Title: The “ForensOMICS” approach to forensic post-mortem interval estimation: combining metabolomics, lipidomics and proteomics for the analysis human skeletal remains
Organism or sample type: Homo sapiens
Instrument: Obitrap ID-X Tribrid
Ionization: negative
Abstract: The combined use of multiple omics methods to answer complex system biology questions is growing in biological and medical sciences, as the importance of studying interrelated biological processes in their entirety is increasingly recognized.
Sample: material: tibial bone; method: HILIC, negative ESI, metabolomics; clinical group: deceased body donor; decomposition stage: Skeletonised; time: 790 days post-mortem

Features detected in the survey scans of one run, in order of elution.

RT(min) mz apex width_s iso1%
1.68 596.303 1.4e5 6 -
1.68 481.240 1.3e5 9 -
1.68 452.213 1.3e5 8 -
1.69 357.177 1.7e5 8 -
1.69 412.218 1.7e5 9 -
1.69 557.292 1.6e5 6 -
1.69 428.213 1.6e5 10 -
1.69 390.161 1.5e5 4 -
1.69 555.276 1.3e5 5 45
1.70 512.958 2.7e5 5 -
1.70 440.213 1.9e5 8 -
1.70 456.245 1.8e5 8 -
1.70 495.256 1.5e5 8 -
1.70 442.229 1.5e5 7 -
1.70 382.208 1.4e5 8 -
1.70 458.224 1.3e5 7 -
1.71 534.982 3.5e5 4 -
1.71 476.977 3.3e5 4 -
1.71 539.282 1.7e5 7 -
1.71 353.181 1.5e5 8 -
1.71 553.297 1.3e5 5 -
1.71 621.347 1.3e5 5 -
1.71 384.187 1.2e5 6 -
1.72 666.057 2.6e6 6 48
1.73 426.234 2.3e5 8 -
1.73 454.229 1.6e5 6 -
1.73 369.176 1.6e5 9 -
1.73 468.244 1.4e5 9 -
1.73 664.063 1.3e5 6 -
1.73 562.954 1.3e5 6 -
1.73 370.208 1.2e5 9 -
1.74 355.197 2.5e5 8 -
1.74 359.192 1.5e5 8 -
1.74 383.192 1.4e5 8 -
1.74 444.244 1.4e5 7 -
1.74 397.207 1.3e5 8 -
1.75 369.213 1.9e5 9 -
1.75 373.207 1.7e5 8 -
1.75 385.207 1.4e5 8 -
1.75 470.260 1.2e5 11 -
1.76 371.192 1.9e5 9 -
1.76 399.223 1.3e5 9 -
1.77 444.281 1.7e5 6 -
1.77 442.265 1.6e5 5 -
1.77 367.197 1.4e5 7 -
1.77 463.325 1.4e5 11 -
1.78 649.378 2.8e6 9 -
1.78 421.278 3.9e5 11 22
1.78 415.254 1.5e5 8 -
1.79 588.895 1.9e5 9 -
1.80 421.224 3.2e5 7 -
1.80 365.139 1.9e5 7 23
1.80 604.869 1.9e5 9 -
1.80 369.249 1.3e5 8 -
1.81 397.244 1.5e5 8 -
1.82 452.921 3.4e5 9 -
1.82 447.142 2.4e5 5 27
1.83 717.365 3.8e5 7 42
1.83 513.017 3.3e5 7 17
1.83 520.908 2.3e5 9 -
1.83 515.129 1.5e5 5 28
1.83 785.352 1.5e5 7 -
1.83 672.856 1.3e5 9 -
1.83 427.254 1.2e5 8 -
1.83 472.312 1.2e5 7 -
1.84 650.381 1.1e6 9 27
1.84 670.412 6.8e5 8 38
1.84 379.154 6.4e5 6 -
1.84 384.934 3.5e5 9 -
1.84 468.895 3.3e5 9 -
1.84 669.380 2.8e5 8 30
1.84 400.907 2.7e5 9 8
1.84 536.882 2.7e5 9 -
1.84 624.407 2.2e5 8 42
1.84 484.869 1.6e5 8 -
1.84 443.285 1.5e5 7 -
1.84 552.856 1.4e5 9 -
1.84 395.128 1.3e5 5 -
1.84 416.881 1.3e5 6 -
1.85 675.393 1.9e5 9 39
1.85 373.044 1.4e5 7 35
1.85 440.996 1.3e5 6 -
1.85 387.259 1.3e5 8 -
1.85 663.393 1.2e5 9 -
1.88 620.843 1.3e5 10 -
1.89 461.157 1.9e5 9 -
1.90 660.384 1.9e5 9 37
1.92 517.305 1.4e6 5 37
1.92 393.170 5.4e5 9 22
1.92 503.321 3.2e5 10 31
1.92 395.242 1.6e5 5 22
1.92 529.145 1.3e5 9 -
1.92 409.144 1.3e5 8 -
1.95 677.409 1.0e6 6 39
1.95 698.443 7.9e5 6 38
1.95 501.310 3.2e5 5 32
1.95 652.438 2.8e5 6 37
1.95 543.321 2.6e5 5 30
1.95 568.344 1.8e5 5 31
1.95 556.398 1.6e5 6 33
